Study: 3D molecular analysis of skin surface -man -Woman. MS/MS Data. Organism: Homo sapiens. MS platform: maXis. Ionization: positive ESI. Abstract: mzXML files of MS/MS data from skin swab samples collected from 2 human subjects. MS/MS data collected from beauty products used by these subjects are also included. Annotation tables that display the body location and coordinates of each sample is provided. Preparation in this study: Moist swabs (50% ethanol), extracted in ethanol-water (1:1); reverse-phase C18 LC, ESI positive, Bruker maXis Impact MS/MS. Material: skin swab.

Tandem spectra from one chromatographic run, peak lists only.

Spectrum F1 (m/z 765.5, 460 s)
182.0 <55> / 227.0 <41> / 321.1 <41> / 346.3 <66> / 377.3 <43>
495.3 <45> / 627.1 <38> / 628.9 <48> / 652.7 <41> / 694.0 <39>
708.8 <57> / 712.9 <43> / 722.7 <40> / 762.4 <43> / 762.8 <100>
763.7 <49> / 765.4 <49> / 765.5 <46>

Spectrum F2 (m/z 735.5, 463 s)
82.3 <45> / 92.6 <100> / 199.0 <57> / 229.0 <69> / 313.9 <78>
314.9 <81> / 346.2 <45> / 362.9 <50> / 390.3 <53> / 518.3 <45>
566.9 <69> / 657.9 <64> / 662.5 <34> / 689.4 <43> / 689.7 <38>
726.9 <48> / 733.4 <38> / 735.5 <100>

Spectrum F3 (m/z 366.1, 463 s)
96.8 <20> / 197.9 <34> / 214.1 <16> / 216.9 <28> / 225.1 <28>
235.1 <25> / 244.1 <34> / 283.7 <9> / 284.1 <17> / 314.1 <30>
319.0 <22> / 324.3 <22> / 324.8 <26> / 336.3 <33> / 340.7 <21>
363.5 <29> / 366.1 <100>

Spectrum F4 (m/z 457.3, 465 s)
95.2 <9> / 134.8 <8> / 221.8 <3> / 248.9 <18> / 252.9 <16>
276.6 <19> / 306.9 <16> / 320.9 <13> / 321.8 <20> / 322.7 <13>
333.0 <12> / 455.2 <8> / 455.3 <21> / 457.3 <100> / 457.4 <17>

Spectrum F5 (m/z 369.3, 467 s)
104.8 <35> / 107.2 <23> / 124.0 <34> / 135.2 <34> / 164.5 <25>
184.4 <13> / 189.8 <22> / 213.0 <24> / 215.7 <5> / 301.0 <34>
301.2 <26> / 367.1 <42> / 367.2 <19> / 369.2 <71> / 369.3 <100>

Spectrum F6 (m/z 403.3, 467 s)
75.2 <11> / 75.3 <7> / 77.1 <9> / 83.8 <10> / 109.8 <15>
120.1 <5> / 134.1 <10> / 170.8 <7> / 171.1 <11> / 171.1 <100>
172.0 <13> / 172.1 <21> / 173.4 <9> / 263.8 <7> / 315.0 <12>
388.3 <7> / 401.2 <10> / 403.3 <6>

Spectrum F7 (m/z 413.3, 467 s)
165.4 <5> / 255.1 <14> / 301.1 <15> / 345.2 <24> / 413.1 <15>
413.3 <46> / 413.3 <100>

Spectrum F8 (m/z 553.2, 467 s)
118.0 <12> / 227.2 <7> / 235.5 <6> / 241.1 <8> / 312.1 <10>
352.9 <13> / 355.1 <13> / 425.3 <14> / 506.8 <17> / 530.5 <15>
538.0 <15> / 539.4 <15> / 551.6 <10> / 553.3 <100>

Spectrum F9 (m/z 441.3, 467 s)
111.4 <6> / 156.0 <7> / 174.9 <7> / 200.9 <8> / 226.9 <7>
239.2 <8> / 239.9 <7> / 245.3 <6> / 287.0 <13> / 306.9 <5>
313.2 <9> / 358.6 <8> / 413.1 <6> / 415.2 <8> / 427.3 <3>
437.8 <5> / 438.1 <5> / 441.3 <100>

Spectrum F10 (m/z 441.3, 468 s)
91.7 <12> / 103.0 <9> / 165.6 <7> / 188.4 <6> / 197.2 <9>
223.4 <13> / 227.0 <10> / 281.6 <13> / 306.9 <12> / 327.8 <8>
333.1 <13> / 349.1 <12> / 371.2 <10> / 389.2 <9> / 404.3 <5>
441.2 <6> / 441.3 <100> / 441.4 <8>

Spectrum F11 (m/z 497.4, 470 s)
119.6 <31> / 226.9 <100> / 227.4 <12> / 228.9 <18> / 261.2 <31>
283.2 <38> / 285.9 <19> / 287.9 <31> / 294.9 <37> / 301.2 <47>
381.3 <10> / 454.2 <24> / 475.4 <25>

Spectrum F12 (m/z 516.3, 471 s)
157.9 <70> / 235.1 <73> / 243.9 <50> / 260.0 <98> / 289.2 <90>
310.9 <87> / 383.2 <80> / 447.9 <85> / 468.1 <65> / 469.4 <100>
470.2 <65> / 496.1 <57> / 514.4 <80> / 516.1 <98> / 516.4 <85>

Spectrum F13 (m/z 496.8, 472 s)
144.8 <19> / 177.3 <19> / 227.0 <100> / 227.0 <36> / 289.9 <25>
289.9 <25> / 294.9 <17> / 351.9 <15> / 362.9 <31> / 364.9 <21>
380.9 <30> / 427.3 <28> / 430.9 <26> / 476.4 <16> / 478.5 <14>
494.4 <24> / 494.5 <24> / 494.6 <19>

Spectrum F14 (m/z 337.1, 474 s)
101.1 <11> / 106.3 <9> / 180.3 <7> / 267.1 <11> / 269.9 <7>
278.3 <10> / 295.1 <10> / 303.9 <11> / 314.9 <7> / 333.0 <10>
333.9 <13> / 334.3 <10> / 335.0 <14> / 335.1 <7> / 335.2 <13>
335.2 <11> / 335.3 <9> / 337.1 <100>

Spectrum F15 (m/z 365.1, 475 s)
95.0 <7> / 140.6 <8> / 156.1 <10> / 163.0 <8> / 179.0 <6>
184.9 <7> / 220.2 <8> / 226.9 <7> / 227.2 <4> / 236.6 <6>
283.2 <4> / 297.2 <6> / 313.7 <7> / 328.9 <7> / 347.2 <4>
365.1 <8> / 365.1 <100> / 365.3 <5>

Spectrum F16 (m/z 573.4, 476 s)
139.7 <32> / 227.0 <29> / 229.0 <32> / 246.3 <46> / 247.8 <28>
263.1 <34> / 313.2 <28> / 320.9 <21> / 337.7 <12> / 339.2 <5>
482.7 <13> / 524.8 <31> / 539.5 <48> / 573.3 <38> / 573.4 <100>

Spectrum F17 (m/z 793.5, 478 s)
227.0 <48> / 244.0 <37> / 252.9 <37> / 256.6 <35> / 284.9 <29>
344.1 <36> / 362.9 <35> / 389.8 <33> / 525.8 <34> / 587.0 <30>
660.8 <31> / 671.2 <30> / 673.1 <28> / 757.2 <45> / 772.8 <28>
791.0 <33> / 791.6 <33> / 793.5 <100>

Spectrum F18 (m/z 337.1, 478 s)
105.2 <10> / 140.1 <11> / 173.8 <10> / 181.3 <12> / 200.9 <9>
202.8 <14> / 211.9 <13> / 217.9 <11> / 221.6 <15> / 285.9 <10>
286.9 <10> / 297.1 <8> / 319.0 <11> / 319.1 <14> / 319.3 <12>
335.1 <14> / 337.1 <11> / 337.1 <100>

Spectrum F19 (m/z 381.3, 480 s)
198.5 <6> / 201.1 <21> / 226.9 <22> / 302.2 <13> / 321.1 <14>
333.8 <13> / 364.8 <18> / 379.2 <18> / 379.5 <12> / 381.1 <16>
381.2 <9> / 381.3 <100>

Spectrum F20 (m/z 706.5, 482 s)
159.0 <54> / 184.9 <32> / 226.9 <36> / 233.0 <31> / 301.2 <75>
342.3 <40> / 393.4 <43> / 430.9 <37> / 498.9 <33> / 501.0 <35>
566.9 <37> / 578.4 <31> / 636.1 <33> / 659.5 <26> / 704.7 <29>
704.9 <31> / 706.2 <43> / 706.5 <100>

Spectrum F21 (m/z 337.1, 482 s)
76.5 <11> / 85.7 <7> / 93.5 <8> / 116.6 <7> / 125.0 <10>
158.1 <8> / 168.1 <13> / 168.1 <9> / 254.2 <8> / 275.0 <9>
293.1 <11> / 315.2 <8> / 321.3 <15> / 335.2 <12> / 337.1 <9>
337.1 <100> / 337.2 <11> / 337.2 <13>

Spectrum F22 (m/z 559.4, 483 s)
203.1 <12> / 230.5 <19> / 233.1 <12> / 286.6 <3> / 301.2 <16>
331.9 <11> / 418.2 <15> / 422.9 <6> / 437.2 <11> / 447.1 <19>
447.2 <8> / 553.1 <8> / 556.1 <19> / 556.3 <16> / 556.7 <5>
559.1 <100> / 559.4 <22> / 559.4 <46>

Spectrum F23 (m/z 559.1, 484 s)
83.2 <19> / 155.9 <22> / 202.1 <16> / 288.9 <22> / 302.2 <15>
317.8 <23> / 337.1 <16> / 352.9 <19> / 405.8 <19> / 439.3 <18>
491.3 <16> / 555.4 <23> / 556.2 <20> / 556.4 <16> / 557.5 <16>
559.1 <100> / 559.4 <70> / 559.4 <31>

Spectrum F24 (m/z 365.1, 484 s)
86.4 <3> / 159.0 <5> / 184.9 <4> / 200.5 <6> / 209.1 <5>
227.0 <22> / 228.0 <5> / 264.9 <6> / 308.9 <4> / 309.2 <6>
313.5 <7> / 321.2 <7> / 322.2 <4> / 347.2 <5> / 362.2 <5>
363.2 <7> / 365.0 <6> / 365.1 <100>

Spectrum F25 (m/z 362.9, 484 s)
98.9 <22> / 137.1 <15> / 159.0 <42> / 160.0 <20> / 168.2 <20>
227.0 <100> / 228.0 <21> / 255.7 <14> / 294.4 <15> / 298.0 <19>
342.4 <17> / 360.2 <18> / 360.3 <19> / 361.2 <19> / 361.2 <19>
361.3 <22> / 363.2 <22> / 363.3 <23>

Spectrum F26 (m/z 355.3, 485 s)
113.1 <56> / 126.1 <40> / 253.2 <40> / 257.5 <27> / 284.5 <26>
288.9 <23> / 295.3 <45> / 313.3 <100> / 314.3 <27> / 331.3 <61>
332.3 <33> / 332.3 <19> / 332.3 <29> / 332.5 <27> / 333.3 <34>
353.2 <16> / 355.3 <28> / 355.3 <30>

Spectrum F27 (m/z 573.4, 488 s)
77.6 <33> / 172.6 <16> / 176.1 <31> / 218.9 <31> / 226.9 <30>
262.4 <12> / 320.9 <27> / 327.3 <18> / 362.9 <25> / 366.1 <24>
370.9 <18> / 414.8 <18> / 462.6 <23> / 476.4 <28> / 540.4 <25>
566.4 <23> / 569.8 <29> / 573.4 <100>

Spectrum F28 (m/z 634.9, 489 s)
159.0 <44> / 161.0 <42> / 227.0 <66> / 281.3 <28> / 298.0 <33>
323.2 <20> / 338.1 <43> / 362.9 <77> / 430.9 <54> / 431.9 <21>
483.9 <56> / 498.9 <100> / 566.9 <61> / 568.9 <46> / 574.8 <28>
584.3 <31> / 609.4 <54> / 632.4 <31>

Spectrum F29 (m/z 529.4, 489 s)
105.5 <13> / 184.9 <17> / 197.0 <15> / 278.2 <18> / 284.3 <16>
337.1 <12> / 349.9 <14> / 362.9 <14> / 366.9 <10> / 369.0 <15>
371.0 <13> / 431.0 <16> / 498.9 <10> / 526.3 <15> / 527.2 <11>
527.8 <14> / 529.4 <100> / 529.5 <13>

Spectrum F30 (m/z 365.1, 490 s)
97.4 <7> / 116.9 <6> / 156.9 <10> / 159.0 <8> / 197.6 <12>
200.4 <7> / 202.5 <8> / 204.8 <7> / 226.9 <10> / 241.1 <10>
263.4 <7> / 295.2 <11> / 312.3 <11> / 324.4 <10> / 363.2 <9>
365.1 <100> / 365.3 <11> / 365.5 <5>

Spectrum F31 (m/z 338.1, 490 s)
78.9 <25> / 107.7 <23> / 123.1 <27> / 139.1 <26> / 148.7 <27>
223.7 <12> / 271.7 <19> / 295.2 <16> / 298.0 <29> / 316.5 <23>
320.3 <16> / 320.7 <23> / 336.2 <30> / 337.8 <25> / 338.0 <10>
338.1 <100> / 338.4 <30> / 338.4 <13>

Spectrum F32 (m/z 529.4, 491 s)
147.0 <16> / 159.0 <13> / 162.9 <17> / 227.0 <27> / 244.6 <15>
258.9 <15> / 276.9 <13> / 300.2 <13> / 362.9 <15> / 430.9 <11>
445.8 <22> / 456.2 <18> / 465.2 <15> / 487.3 <13> / 526.3 <16>
527.4 <15> / 529.4 <100> / 529.4 <22>

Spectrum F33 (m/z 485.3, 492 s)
203.1 <15> / 252.9 <14> / 359.3 <12> / 442.3 <13> / 443.2 <8>
444.3 <14> / 447.4 <11> / 450.2 <25> / 456.2 <10> / 482.4 <8>
482.8 <17> / 485.0 <18> / 485.3 <100> / 485.4 <12> / 485.4 <10>

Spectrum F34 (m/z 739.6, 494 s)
181.2 <36> / 257.0 <25> / 301.9 <22> / 343.5 <28> / 347.2 <24>
360.6 <38> / 378.9 <33> / 381.3 <100> / 382.3 <55> / 430.9 <27>
431.9 <19> / 472.9 <25> / 502.1 <17> / 506.4 <26> / 702.9 <33>
736.5 <29> / 736.9 <23> / 739.5 <23>

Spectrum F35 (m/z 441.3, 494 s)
83.1 <21> / 227.0 <22> / 242.8 <39> / 262.9 <39> / 355.2 <29>
378.7 <45> / 395.3 <37> / 415.7 <14> / 416.1 <16> / 438.8 <8>
439.0 <22> / 439.2 <33> / 441.3 <100>

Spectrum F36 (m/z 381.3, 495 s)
121.0 <9> / 188.2 <7> / 191.0 <7> / 227.0 <8> / 241.2 <7>
242.4 <7> / 244.9 <6> / 250.1 <9> / 299.0 <6> / 303.3 <9>
305.8 <9> / 307.0 <8> / 307.2 <7> / 315.2 <10> / 329.8 <10>
381.1 <6> / 381.2 <9> / 381.3 <100>

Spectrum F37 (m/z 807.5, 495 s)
89.3 <19> / 174.9 <25> / 226.9 <16> / 243.3 <24> / 271.0 <16>
304.9 <21> / 336.0 <25> / 362.9 <21> / 371.9 <23> / 498.9 <21>
519.1 <20> / 532.9 <19> / 566.9 <17> / 571.2 <18> / 576.4 <17>
609.0 <25> / 795.3 <21> / 807.6 <100>

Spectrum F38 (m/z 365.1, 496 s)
97.2 <6> / 136.4 <9> / 146.6 <9> / 159.0 <15> / 177.0 <9>
184.9 <7> / 208.9 <8> / 226.9 <18> / 230.9 <8> / 255.1 <7>
262.1 <9> / 294.3 <8> / 320.9 <7> / 329.5 <6> / 344.3 <7>
363.2 <7> / 365.1 <100> / 365.3 <6>

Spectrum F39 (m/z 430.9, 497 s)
114.9 <17> / 227.0 <100> / 360.7 <26> / 366.1 <32> / 388.3 <45>
428.3 <28> / 428.3 <38> / 428.7 <31> / 429.3 <31> / 431.2 <25>
431.3 <30>

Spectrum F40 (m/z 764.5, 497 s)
89.9 <100> / 128.1 <51> / 227.0 <95> / 265.3 <62> / 311.9 <74>
382.4 <49> / 420.9 <39> / 424.9 <46> / 438.4 <56> / 447.9 <56>
498.3 <38> / 556.9 <51> / 558.1 <54> / 565.4 <43> / 567.0 <41>
698.6 <36> / 717.5 <72> / 764.5 <61>

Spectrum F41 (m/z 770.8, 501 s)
227.0 <100> / 237.1 <24> / 252.9 <24> / 362.9 <29> / 364.9 <21>
365.2 <24> / 408.3 <21> / 413.3 <20> / 430.9 <36> / 498.9 <39>
566.9 <20> / 634.9 <51> / 638.8 <23> / 702.9 <31> / 745.3 <28>
747.5 <28> / 753.8 <37> / 770.9 <28>

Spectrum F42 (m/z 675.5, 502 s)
88.2 <24> / 101.5 <35> / 147.1 <24> / 202.1 <32> / 269.0 <24>
362.9 <22> / 365.1 <24> / 388.8 <25> / 540.9 <22> / 564.6 <25>
565.2 <22> / 573.2 <27> / 617.7 <32> / 670.5 <23> / 673.6 <25>
675.4 <50> / 675.5 <100> / 675.6 <24>

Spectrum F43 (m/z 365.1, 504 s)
77.3 <6> / 109.2 <7> / 150.0 <6> / 171.1 <12> / 227.0 <39>
292.9 <5> / 310.0 <8> / 311.2 <5> / 311.4 <10> / 332.5 <10>
340.2 <9> / 349.8 <7> / 353.7 <7> / 358.5 <8> / 363.2 <6>
363.2 <7> / 365.1 <100> / 365.2 <7>

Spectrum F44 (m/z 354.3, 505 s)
97.2 <39> / 111.1 <20> / 148.1 <46> / 213.2 <50> / 220.9 <43>
251.3 <34> / 252.3 <35> / 258.1 <43> / 296.3 <43> / 313.3 <24>
314.3 <31> / 315.7 <20> / 331.3 <100> / 332.3 <75> / 334.2 <21>
339.2 <24> / 349.3 <24> / 354.3 <45>

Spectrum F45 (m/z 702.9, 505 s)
130.4 <25> / 159.0 <44> / 227.0 <100> / 228.0 <31> / 420.9 <30>
430.9 <39> / 442.9 <27> / 499.9 <32> / 566.9 <71> / 567.9 <30>
567.9 <26> / 634.9 <28> / 660.8 <28> / 682.2 <27> / 686.6 <50>
700.0 <37> / 702.5 <33> / 702.9 <51>

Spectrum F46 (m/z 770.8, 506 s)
184.9 <30> / 227.0 <100> / 295.1 <30> / 302.1 <25> / 362.9 <32>
413.3 <28> / 484.2 <36> / 498.9 <46> / 521.8 <29> / 566.9 <50>
603.2 <27> / 634.9 <46> / 635.9 <35> / 702.6 <27> / 724.4 <29>
740.5 <29> / 758.8 <30> / 761.0 <28>

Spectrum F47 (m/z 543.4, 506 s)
77.0 <31> / 101.8 <22> / 226.9 <17> / 260.9 <20> / 270.0 <59>
289.4 <20> / 336.9 <22> / 337.2 <34> / 429.0 <4> / 477.2 <38>
478.8 <31> / 482.3 <30> / 494.7 <22> / 543.3 <20> / 543.4 <100>
543.4 <8>

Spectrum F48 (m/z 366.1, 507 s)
75.1 <34> / 126.9 <63> / 134.2 <38> / 176.6 <52> / 208.0 <36>
221.2 <60> / 222.2 <35> / 255.1 <39> / 299.1 <37> / 321.9 <39>
322.9 <39> / 323.2 <47> / 326.4 <37> / 345.0 <47> / 363.2 <43>
365.8 <20> / 366.1 <100> / 366.4 <21>

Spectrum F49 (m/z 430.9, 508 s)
103.4 <33> / 145.2 <25> / 157.4 <27> / 159.0 <62> / 159.0 <24>
183.4 <24> / 190.4 <28> / 226.9 <100> / 228.0 <31> / 242.9 <34>
294.9 <46> / 331.2 <20> / 361.9 <24> / 362.9 <50> / 428.3 <28>
429.2 <22> / 429.3 <22> / 430.9 <27>

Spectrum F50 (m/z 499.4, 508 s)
78.3 <22> / 144.9 <34> / 227.0 <100> / 228.0 <25> / 239.2 <24>
294.9 <38> / 358.8 <23> / 362.9 <37> / 365.0 <24> / 365.1 <26>
370.8 <24> / 374.8 <41> / 430.9 <22> / 431.9 <38> / 448.9 <22>
496.4 <20> / 497.4 <25> / 499.4 <100>

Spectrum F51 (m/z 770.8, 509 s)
203.5 <35> / 226.9 <100> / 238.4 <30> / 253.0 <32> / 316.9 <28>
362.9 <28> / 387.1 <30> / 420.4 <28> / 430.9 <32> / 466.1 <26>
498.9 <37> / 547.5 <32> / 634.9 <45> / 634.9 <30> / 768.8 <44>
770.4 <32> / 770.8 <42> / 770.9 <30>

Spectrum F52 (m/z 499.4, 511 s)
83.1 <10> / 83.6 <13> / 105.5 <11> / 159.0 <12> / 227.0 <100>
229.6 <8> / 263.1 <9> / 294.9 <10> / 295.0 <13> / 338.1 <9>
339.2 <8> / 362.9 <38> / 474.3 <11> / 475.4 <9> / 496.3 <9>
497.4 <20> / 497.8 <10> / 499.4 <81>

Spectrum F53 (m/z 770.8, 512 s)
77.0 <19> / 116.3 <23> / 159.0 <19> / 226.9 <100> / 296.0 <21>
298.0 <18> / 430.9 <22> / 566.9 <32> / 594.9 <17> / 634.9 <31>
666.4 <17> / 702.9 <31> / 752.5 <24> / 756.7 <29> / 767.6 <18>
768.9 <17> / 769.1 <29> / 770.8 <38>

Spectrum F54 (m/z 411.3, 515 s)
143.1 <21> / 220.1 <19> / 271.4 <13> / 349.2 <16> / 353.3 <11>
369.1 <17> / 375.6 <24> / 406.2 <11> / 409.1 <17> / 411.3 <100>

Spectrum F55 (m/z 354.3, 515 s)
118.6 <27> / 129.1 <22> / 131.1 <15> / 199.8 <31> / 227.2 <26>
249.4 <21> / 295.3 <25> / 313.3 <21> / 315.1 <22> / 315.3 <22>
329.0 <22> / 331.3 <100> / 331.8 <12> / 332.3 <11> / 349.3 <46>
350.3 <22> / 352.2 <17> / 354.3 <40>

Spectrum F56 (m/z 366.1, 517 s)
164.4 <37> / 184.9 <23> / 214.2 <26> / 219.0 <20> / 224.8 <21>
227.0 <33> / 233.1 <39> / 273.5 <29> / 285.0 <25> / 285.3 <18>
294.7 <29> / 301.2 <21> / 331.3 <21> / 351.3 <22> / 359.3 <32>
364.1 <19> / 366.1 <100> / 366.2 <22>

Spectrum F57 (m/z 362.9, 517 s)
104.8 <15> / 105.0 <20> / 123.0 <17> / 159.0 <14> / 213.4 <11>
227.0 <100> / 229.0 <10> / 236.9 <9> / 262.3 <17> / 277.0 <10>
288.4 <10> / 318.8 <10> / 320.6 <12> / 345.0 <16> / 360.2 <14>
360.3 <13> / 361.2 <10> / 361.3 <14>

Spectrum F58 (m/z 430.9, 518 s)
83.4 <11> / 134.4 <16> / 138.2 <12> / 159.0 <26> / 177.2 <14>
226.9 <13> / 227.0 <100> / 228.0 <14> / 229.0 <15> / 295.9 <12>
307.2 <11> / 335.2 <11> / 362.9 <15> / 399.6 <12> / 400.8 <12>
413.2 <13> / 429.2 <12> / 431.3 <12>

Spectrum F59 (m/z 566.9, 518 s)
91.0 <26> / 161.0 <26> / 226.9 <38> / 259.4 <23> / 269.7 <28>
295.1 <31> / 312.3 <25> / 365.1 <22> / 423.3 <22> / 430.9 <100>
497.4 <23> / 498.9 <37> / 499.9 <24> / 518.3 <37> / 521.9 <23>
564.6 <22> / 565.0 <29> / 566.9 <22>

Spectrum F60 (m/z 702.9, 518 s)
129.2 <37> / 134.8 <20> / 138.7 <20> / 149.1 <27> / 227.0 <23>
294.9 <18> / 335.3 <18> / 362.9 <39> / 365.0 <17> / 392.8 <22>
430.9 <100> / 491.3 <19> / 498.9 <47> / 566.9 <41> / 636.8 <18>
699.5 <38> / 702.5 <22> / 703.0 <22>
